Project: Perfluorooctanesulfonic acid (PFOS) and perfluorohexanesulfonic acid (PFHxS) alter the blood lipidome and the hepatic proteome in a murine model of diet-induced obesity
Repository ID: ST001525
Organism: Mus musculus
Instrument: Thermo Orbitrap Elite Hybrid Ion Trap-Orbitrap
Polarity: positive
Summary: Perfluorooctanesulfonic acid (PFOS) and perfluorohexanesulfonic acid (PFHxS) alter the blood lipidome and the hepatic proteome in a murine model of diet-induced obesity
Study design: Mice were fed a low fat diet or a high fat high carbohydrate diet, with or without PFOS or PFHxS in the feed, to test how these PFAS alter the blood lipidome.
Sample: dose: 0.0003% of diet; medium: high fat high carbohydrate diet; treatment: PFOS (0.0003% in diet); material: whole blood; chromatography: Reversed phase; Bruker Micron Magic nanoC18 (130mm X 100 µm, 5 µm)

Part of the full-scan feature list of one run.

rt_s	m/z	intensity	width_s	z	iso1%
2379	543.100	5.7e3	41	-	-
2379	489.113	5.7e3	16	-	-
2379	401.021	5.5e3	50	-	-
2379	367.336	5.4e3	44	-	-
2379	467.102	5.3e3	21	-	-
2379	627.533	5.3e3	45	1	50
2379	545.079	5.0e3	47	-	-
2379	603.533	4.9e3	45	-	-
2379	490.107	4.5e3	48	-	-
2379	599.501	4.2e3	45	-	-
2379	395.063	4.1e3	48	-	-
2379	529.137	4.1e3	48	-	-
2379	625.517	4.1e3	44	-	-
2379	637.146	4.1e3	44	-	-
2379	683.006	3.9e3	47	-	-
2379	441.334	3.8e3	51	-	-
2379	547.058	3.8e3	51	-	-
2379	385.347	3.7e3	50	-	-
2379	783.569	3.6e3	45	-	-
2379	470.087	3.3e3	48	-	-
2379	814.557	3.3e3	48	-	-
2379	522.355	3.2e3	32	-	-
2379	748.525	3.2e3	47	-	-
2379	531.407	3.1e3	45	-	-
2379	718.536	3.1e3	45	-	-
2379	612.180	2.8e3	33	-	-
2379	608.390	2.8e3	52	-	-
2379	355.469	2.8e3	23	-	-
2379	550.385	2.8e3	23	-	-
2379	363.250	2.7e3	59	-	-
2379	609.987	2.7e3	45	-	-
2379	466.127	2.7e3	47	-	-
2379	355.513	2.6e3	28	-	-
2379	681.133	2.5e3	16	-	-
2379	399.326	2.5e3	58	-	-
2379	354.709	2.3e3	28	-	-
2379	812.542	2.3e3	18	-	-
2379	610.985	2.0e3	31	-	-
2387	390.277	1.9e3	48	-	-
2390	379.122	6.9e3	35	-	-
2390	526.376	5.7e3	41	-	-
2390	370.355	5.6e3	44	-	-
2390	360.066	4.7e3	45	-	-
2390	629.548	4.3e3	45	-	-
2390	355.447	2.7e3	32	-	-
2390	653.548	2.5e3	51	-	-
2390	575.502	2.4e3	33	-	-
2390	570.545	2.0e3	35	-	-
2395	551.502	5.7e3	48	-	-
2395	697.058	3.5e3	48	-	-
2395	400.005	3.3e3	29	-	-
2395	578.520	3.2e3	48	-	-
2395	406.350	3.1e3	45	-	-
2395	354.635	2.4e3	35	-	-
2395	395.367	2.1e3	32	-	-
2395	414.270	1.7e3	29	-	-
2399	409.114	2.9e3	28	-	-
2399	375.102	2.6e3	48	-	-
2399	547.094	2.5e3	39	-	-
2403	762.197	7.3e3	13	-	-
2403	913.191	7.2e3	24	1	86
2403	782.566	7.1e3	45	-	-
2403	1294.360	6.9e3	24	1	81
2403	980.275	6.7e3	21	1	64
2403	523.132	6.7e3	27	-	-
2403	639.071	6.6e3	17	-	-
2403	382.044	6.6e3	24	-	-
2403	766.536	6.5e3	45	1	54
2403	753.611	6.4e3	24	-	-
2403	433.046	6.1e3	21	-	-
2403	727.141	5.9e3	29	-	-
2403	709.146	5.8e3	24	-	-
2403	617.116	5.6e3	24	-	-
2403	982.253	5.6e3	20	1	83
2403	834.598	5.3e3	45	1	63
2403	738.645	5.1e3	41	-	-
2403	608.987	5.0e3	51	-	-
2403	1334.342	5.0e3	13	-	-
2403	765.154	5.0e3	24	-	-
2403	625.037	4.9e3	48	-	-
2403	764.520	4.9e3	48	-	-
2403	750.541	4.8e3	21	-	-
2403	1226.297	4.7e3	17	1	121
2403	813.682	4.7e3	41	1	69
2403	686.181	4.7e3	48	-	-
2403	779.209	4.6e3	24	-	-
2403	711.110	4.6e3	28	-	-
2403	362.024	4.4e3	48	-	-
2403	622.406	4.3e3	45	-	-
2403	811.667	4.2e3	45	-	-
2403	710.146	4.2e3	24	-	-
2403	433.065	4.2e3	48	-	-
2403	605.135	4.0e3	45	-	-
2403	491.035	3.9e3	48	-	-
2403	808.584	3.9e3	48	1	52
2403	611.182	3.9e3	24	-	-
2403	763.603	3.8e3	41	-	-
2403	699.056	3.7e3	39	-	-
2403	698.059	3.6e3	48	-	-
2403	691.135	3.6e3	24	-	-
